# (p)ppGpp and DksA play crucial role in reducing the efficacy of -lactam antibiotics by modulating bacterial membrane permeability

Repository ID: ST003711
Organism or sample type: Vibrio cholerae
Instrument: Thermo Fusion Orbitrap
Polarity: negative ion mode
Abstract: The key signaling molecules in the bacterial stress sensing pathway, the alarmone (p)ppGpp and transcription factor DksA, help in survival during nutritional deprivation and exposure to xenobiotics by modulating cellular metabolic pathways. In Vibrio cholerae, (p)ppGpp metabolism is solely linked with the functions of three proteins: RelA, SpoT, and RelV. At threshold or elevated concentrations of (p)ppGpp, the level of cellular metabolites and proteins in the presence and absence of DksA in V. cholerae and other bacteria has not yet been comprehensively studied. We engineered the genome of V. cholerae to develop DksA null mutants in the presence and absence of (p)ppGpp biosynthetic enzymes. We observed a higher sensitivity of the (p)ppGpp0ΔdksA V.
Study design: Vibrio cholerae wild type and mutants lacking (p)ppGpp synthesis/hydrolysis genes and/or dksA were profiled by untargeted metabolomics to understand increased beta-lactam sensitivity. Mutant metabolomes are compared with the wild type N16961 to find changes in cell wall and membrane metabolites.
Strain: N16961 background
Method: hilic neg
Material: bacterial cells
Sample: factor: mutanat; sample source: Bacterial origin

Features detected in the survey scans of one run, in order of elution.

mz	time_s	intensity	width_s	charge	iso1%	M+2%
420.965	1187	4.9e3	18	-	-	-
370.833	1189	1.7e4	739	-	-	-
460.915	1189	8.4e3	97	-	-	-
648.791	1189	5.4e3	81	-	-	-
436.871	1191	7.7e3	89	-	-	-
409.312	1191	5.4e3	27	-	-	-
590.731	1191	5.1e3	11	-	-	-
574.840	1192	5.2e3	20	-	-	-
136.892	1194	2.0e4	129	-	-	-
394.859	1194	1.4e4	99	-	-	-
230.924	1194	9.8e3	43	-	-	-
228.008	1194	6.2e3	16	-	-	-
350.870	1196	1.7e4	82	-	-	-
254.891	1196	9.3e3	67	-	-	-
458.800	1196	7.7e3	82	-	-	-
444.823	1196	5.6e3	113	-	-	-
227.983	1196	5.0e3	91	-	-	-
490.774	1198	9.1e3	67	-	-	-
396.839	1198	7.6e3	43	-	-	-
588.751	1198	7.0e3	87	-	-	-
238.911	1198	5.8e3	28	-	-	-
476.862	1198	5.2e3	27	-	-	-
134.894	1200	5.2e4	12	-	-	-
236.919	1200	1.9e4	90	-	-	-
196.994	1200	1.4e4	83	-	-	-
142.996	1200	8.5e3	69	-	-	-
378.886	1200	6.5e3	57	-	-	-
280.927	1200	5.3e3	14	-	-	-
326.111	1200	5.1e3	115	-	-	-
135.895	1201	9.0e3	83	-	-	-
352.868	1201	5.6e3	107	-	-	-
375.249	1201	5.0e3	14	-	-	-
324.982	1201	4.9e3	76	-	-	-
296.882	1203	2.1e4	78	-	-	-
466.813	1203	1.8e4	124	-	-	-
442.826	1203	6.7e3	89	-	-	-
434.795	1203	5.3e3	60	-	-	-
98.967	1205	4.9e4	64	-	-	-
318.864	1205	1.3e4	71	-	-	-
506.748	1205	1.0e4	67	-	-	-
540.746	1205	8.9e3	71	-	-	-
136.941	1205	5.2e3	82	-	-	-
252.893	1207	3.9e4	90	-	-	-
424.802	1207	1.6e4	80	-	-	-
262.846	1207	1.2e4	240	-	-	-
238.859	1207	1.2e4	82	-	-	-
432.815	1207	1.0e4	78	-	-	-
80.917	1207	6.6e3	170	-	-	-
410.826	1207	6.1e3	71	-	-	-
530.850	1207	5.4e3	18	-	-	-
580.738	1207	5.4e3	30	-	-	-
522.779	1208	6.5e3	83	-	-	-
514.819	1208	6.2e3	69	-	-	-
604.725	1208	6.0e3	35	-	-	-
530.793	1208	6.0e3	78	-	-	-
368.836	1210	2.9e4	743	-	-	-
220.887	1210	1.3e4	83	-	-	-
506.805	1210	8.7e3	69	-	-	-
544.722	1210	5.2e3	99	-	-	-
114.980	1212	4.8e4	32	-	-	-
326.825	1212	2.5e4	101	-	-	-
272.856	1212	2.1e4	142	-	-	-
328.817	1212	1.6e4	113	-	-	-
78.919	1212	8.0e3	67	-	-	-
524.772	1212	6.8e3	85	-	-	-
298.881	1212	5.7e3	76	-	-	-
482.761	1214	6.1e3	113	-	-	-
158.970	1216	5.6e4	92	-	-	-
270.859	1216	4.5e4	759	-	-	-
160.949	1216	2.3e4	85	-	-	-
564.707	1216	7.2e3	58	-	-	-
446.763	1216	6.4e3	103	-	-	-
360.312	1217	5.4e4	9	1	20	-
94.980	1217	1.9e4	136	-	-	-
372.813	1217	1.1e4	85	-	-	-
346.297	1217	9.4e3	7	-	-	-
134.944	1217	7.3e3	71	-	-	-
582.678	1217	7.2e3	60	-	-	-
484.758	1217	6.2e3	62	-	-	-
108.021	1217	5.0e3	19	-	-	-
134.894	1219	5.6e4	53	-	-	-
334.838	1219	2.3e4	71	-	-	-
328.823	1219	1.4e4	83	-	-	-
160.968	1219	6.6e3	83	-	-	-
336.888	1219	5.0e3	23	-	-	-
116.972	1221	5.4e4	46	-	-	-
312.849	1221	1.0e4	60	-	-	-
336.837	1221	8.7e3	73	-	-	-
386.781	1221	7.5e3	92	-	-	-
470.790	1221	5.5e3	94	-	-	-
88.004	1221	5.5e3	19	-	-	-
542.725	1221	5.2e3	69	-	-	-
310.851	1223	2.0e4	92	-	-	-
408.828	1223	1.1e4	90	-	-	-
426.794	1223	9.1e3	85	-	-	-
468.792	1223	8.1e3	80	-	-	-
372.794	1223	7.4e3	55	-	-	-
354.841	1223	5.6e3	74	-	-	-
446.745	1223	5.3e3	106	-	-	-
590.749	1223	5.0e3	57	-	-	-
444.766	1224	1.4e4	112	-	-	-
416.841	1224	7.4e3	66	-	-	-
100.985	1226	7.2e3	39	-	-	-
566.769	1226	5.4e3	82	-	-	-
392.854	1226	5.0e3	25	-	-	-
114.980	1228	5.3e4	16	-	-	-
392.797	1228	9.6e3	76	-	-	-
508.746	1228	7.0e3	78	-	-	-
384.727	1228	6.7e3	85	-	-	-
214.871	1228	6.2e3	87	-	-	-
580.681	1228	5.9e3	58	-	-	-
236.861	1230	4.1e4	87	-	-	-
169.877	1230	1.1e4	37	-	-	-
74.962	1230	5.7e3	151	-	-	-
476.688	1230	5.6e3	89	-	-	-
101.061	1231	5.1e4	60	-	-	-
212.874	1231	1.6e4	83	-	-	-
294.820	1231	9.7e3	85	-	-	-
386.724	1231	6.8e3	103	-	-	-
460.797	1231	6.2e3	57	-	-	-
508.727	1231	5.6e3	50	-	-	-
336.818	1231	5.5e3	74	-	-	-
346.789	1233	2.2e4	131	-	-	-
272.838	1233	1.8e4	83	-	-	-
370.815	1233	1.8e4	76	-	-	-
518.698	1233	1.0e4	92	-	-	-
542.743	1233	9.4e3	55	-	-	-
420.779	1233	7.4e3	126	-	-	-
498.735	1233	5.8e3	76	-	-	-
558.691	1233	4.9e3	48	-	-	-
310.794	1235	1.8e4	98	-	-	-
410.769	1235	1.2e4	58	-	-	-
468.727	1235	6.0e3	97	-	-	-
161.045	1235	5.2e3	53	-	-	-
408.771	1237	1.5e4	83	-	-	-
250.809	1237	9.0e3	96	-	-	-
542.660	1237	7.0e3	46	-	-	-
458.717	1237	5.8e3	57	-	-	-
400.758	1239	1.4e4	83	-	-	-
428.792	1239	1.1e4	82	-	-	-
416.848	1239	4.9e3	23	-	-	-
114.980	1240	5.6e4	48	-	-	-
344.791	1240	2.8e4	119	-	-	-
426.801	1240	7.3e3	98	-	-	-
520.678	1240	7.0e3	90	-	-	-
143.991	1240	6.8e3	200	-	-	-
116.972	1242	4.5e4	16	-	-	-
228.848	1242	3.2e4	90	-	-	-
274.835	1242	1.1e4	92	-	-	-
418.781	1242	5.1e3	41	-	-	-
159.965	1244	2.3e4	99	-	-	-
90.936	1244	2.0e4	115	-	-	-
161.945	1244	1.5e4	103	-	-	-
232.837	1244	1.3e4	112	-	-	-
312.791	1244	1.0e4	67	-	-	-
108.021	1244	7.3e3	32	-	-	-
298.862	1244	5.8e3	82	-	-	-
116.978	1244	5.4e3	62	-	-	-
414.851	1244	5.0e3	28	-	-	-
230.845	1246	1.3e4	98	-	-	-
466.730	1246	6.4e3	74	-	-	-
540.663	1246	5.6e3	32	-	-	-
98.967	1247	5.7e4	21	-	-	-
502.724	1247	8.2e3	55	-	-	-
92.933	1247	6.7e3	145	-	-	-
306.775	1247	5.2e3	69	-	-	-
100.985	1247	5.1e3	9	-	-	-
288.804	1249	9.6e3	89	-	-	-
484.701	1249	8.7e3	85	-	-	-
566.704	1249	8.4e3	94	-	-	-
435.270	1249	5.5e3	30	-	-	-
444.748	1249	5.5e3	103	-	-	-
116.959	1251	1.5e4	80	-	-	-
304.778	1251	1.4e4	89	-	-	-
348.768	1251	9.8e3	89	-	-	-
384.784	1251	9.4e3	76	-	-	-
482.704	1251	8.3e3	94	-	-	-
500.730	1251	6.2e3	80	-	-	-
520.696	1251	6.1e3	57	-	-	-
248.811	1253	2.8e4	113	-	-	-
230.840	1253	1.8e4	121	-	-	-
119.025	1253	5.2e3	25	-	-	-
246.814	1255	4.1e4	106	-	-	-
134.926	1255	3.9e4	131	-	-	-
376.713	1255	8.1e3	108	-	-	-
434.755	1255	7.0e3	138	-	-	-
460.657	1255	5.9e3	46	-	-	-
302.781	1256	1.6e4	108	-	-	-
442.768	1256	1.5e4	105	-	-	-
418.724	1256	1.4e4	101	-	-	-
330.815	1256	1.4e4	98	-	-	-
136.923	1256	1.4e4	103	-	-	-
212.957	1256	9.6e3	76	-	-	-
460.714	1256	6.8e3	58	-	-	-
140.024	1256	5.0e3	21	-	-	-
558.634	1260	8.9e3	71	-	-	-
378.711	1260	8.7e3	74	-	-	-
380.709	1260	5.8e3	44	-	-	-
346.771	1262	1.2e4	99	-	-	-
402.756	1262	1.2e4	78	-	-	-
478.680	1262	9.8e3	89	-	-	-
436.753	1262	7.9e3	85	-	-	-
518.681	1262	6.0e3	73	-	-	-
286.807	1263	1.1e4	90	-	-	-
552.613	1263	9.1e3	85	-	-	-
308.767	1263	6.5e3	108	-	-	-
550.620	1263	6.5e3	66	-	-	-
516.701	1263	6.3e3	105	-	-	-
474.691	1263	6.1e3	66	-	-	-
110.025	1263	5.1e3	39	-	-	-
98.967	1265	5.3e4	71	-	-	-
134.894	1265	5.0e4	9	-	-	-
404.747	1265	1.1e4	94	-	-	-
422.719	1265	1.0e4	69	-	-	-
93.009	1265	5.7e3	28	-	-	-
690.525	1265	5.1e3	9	-	-	-
127.001	1267	3.6e4	117	-	-	-
480.677	1267	7.5e3	60	-	-	-
498.649	1267	5.4e3	39	-	-	-
322.744	1269	3.3e4	103	-	-	-
400.672	1269	6.1e3	82	-	-	-
420.721	1270	1.8e4	92	-	-	-
324.741	1270	1.5e4	101	-	-	-
348.786	1270	8.6e3	103	-	-	-
169.877	1270	7.2e3	16	-	-	-
394.737	1270	6.4e3	69	-	-	-
592.631	1270	6.3e3	78	-	-	-
574.663	1270	5.1e3	55	-	-	-
396.677	1272	1.9e4	99	-	-	-
100.964	1272	6.9e3	12	-	-	-
496.633	1272	6.8e3	94	-	-	-
362.737	1272	6.3e3	57	-	-	-
450.646	1272	5.8e3	64	-	-	-
97.041	1272	5.0e3	16	-	-	-
496.651	1274	9.2e3	101	-	-	-
340.773	1274	6.4e3	110	-	-	-
494.654	1276	1.2e4	66	-	-	-
378.705	1276	6.2e3	94	-	-	-
452.644	1276	5.8e3	83	-	-	-
534.646	1276	5.4e3	20	-	-	-
134.895	1278	4.6e4	55	-	-	-
306.770	1278	1.6e4	103	-	-	-
238.877	1278	4.9e3	14	-	-	-
304.773	1279	1.5e4	105	-	-	-
390.295	1279	6.2e3	101	-	-	-
458.659	1279	5.2e3	67	-	-	-
492.657	1281	7.1e3	103	-	-	-
544.600	1281	5.4e3	44	-	-	-
570.584	1283	7.8e3	94	-	-	-
398.731	1283	6.7e3	64	-	-	-
178.843	1283	5.9e3	50	-	-	-
556.608	1283	5.7e3	30	-	-	-
117.955	1285	9.6e3	144	-	-	-
668.478	1285	7.0e3	55	-	-	-
207.139	1285	6.0e3	156	-	-	-
320.747	1286	3.0e4	101	-	-	-
394.679	1286	1.4e4	82	-	-	-
382.700	1286	7.3e3	105	-	-	-
518.615	1286	6.3e3	60	-	-	-
398.674	1288	1.5e4	90	-	-	-
456.633	1288	1.1e4	83	-	-	-
318.726	1288	7.3e3	82	-	-	-
526.575	1290	5.4e3	41	-	-	-
436.669	1290	5.1e3	60	-	-	-
250.982	1292	1.0e4	43	-	-	-
169.877	1292	8.7e3	37	-	-	-
568.586	1292	8.5e3	73	-	-	-
454.635	1294	1.1e4	92	-	-	-
618.475	1294	6.7e3	94	-	-	-
460.714	1294	6.5e3	16	-	-	-
566.589	1294	5.7e3	41	-	-	-
666.481	1295	6.6e3	62	-	-	-
243.006	1295	5.9e3	53	-	-	-
384.884	1295	5.6e3	25	-	-	-
187.098	1297	6.3e3	12	-	-	-
572.582	1297	5.8e3	87	-	-	-
588.525	1297	5.2e3	16	-	-	-
108.021	1299	7.2e3	51	-	-	-
532.563	1299	6.1e3	83	-	-	-
435.270	1299	5.1e3	48	-	-	-
658.466	1301	6.6e3	98	-	-	-
100.964	1302	6.0e3	39	-	-	-
472.607	1304	1.6e4	99	-	-	-
628.543	1306	5.4e3	21	-	-	-
470.609	1308	1.8e4	89	-	-	-
464.594	1308	1.5e4	80	-	-	-
256.843	1308	8.9e3	60	-	-	-
470.667	1308	5.7e3	64	-	-	-
458.630	1309	5.9e3	82	-	-	-
546.597	1309	5.2e3	25	-	-	-
510.602	1309	4.9e3	48	-	-	-
119.947	1311	3.4e4	55	-	-	-
296.919	1311	6.7e3	78	-	-	-
554.610	1313	8.0e3	80	-	-	-
466.592	1313	7.4e3	57	-	-	-
200.174	1313	5.6e3	9	-	-	-
164.035	1313	5.5e3	20	-	-	-
646.497	1313	5.1e3	48	-	-	-
280.888	1317	9.4e3	78	-	-	-
352.945	1317	5.5e3	43	-	-	-
169.877	1318	7.6e3	16	-	-	-
394.737	1318	6.3e3	37	-	-	-
736.392	1318	5.6e3	62	-	-	-
538.526	1320	1.0e4	46	-	-	-
108.021	1320	7.2e3	21	-	-	-
199.134	1320	6.0e3	46	-	-	-
344.931	1320	5.8e3	101	-	-	-
542.545	1320	5.7e3	62	-	-	-
178.843	1320	5.7e3	20	-	-	-
452.638	1320	5.7e3	21	-	-	-
674.439	1320	5.4e3	85	-	-	-
540.521	1322	6.0e3	55	-	-	-
132.954	1322	5.6e3	30	-	-	-
144.954	1324	5.5e3	46	-	-	-
376.684	1325	5.9e3	37	-	-	-
390.295	1325	5.0e3	50	-	-	-
444.625	1329	5.6e3	73	-	-	-
330.776	1331	6.5e3	62	-	-	-
586.529	1331	5.6e3	44	-	-	-
121.039	1331	5.5e3	46	-	-	-
201.802	1333	8.2e3	67	-	-	-
266.872	1333	5.0e3	21	-	-	-
199.805	1334	3.0e4	74	-	-	-
768.337	1334	5.8e3	44	-	-	-
504.654	1336	6.0e3	41	-	-	-
156.001	1336	5.2e3	44	-	-	-
80.917	1336	4.9e3	46	-	-	-
470.580	1338	5.2e3	12	-	-	-
99.045	1338	5.0e3	23	-	-	-
195.811	1340	5.0e4	76	-	-	-
110.036	1347	5.8e3	92	-	-	-
398.847	1350	5.5e3	14	-	-	-
332.773	1350	5.1e3	39	-	-	-
992.104	1352	5.3e3	14	-	-	-
576.589	1356	5.8e3	27	-	-	-
538.525	1359	9.3e3	30	-	-	-
221.971	1359	5.1e3	21	-	-	-
162.839	1361	3.5e4	43	-	-	-
285.271	1361	4.9e3	25	-	-	-
682.426	1372	5.7e3	67	-	-	-
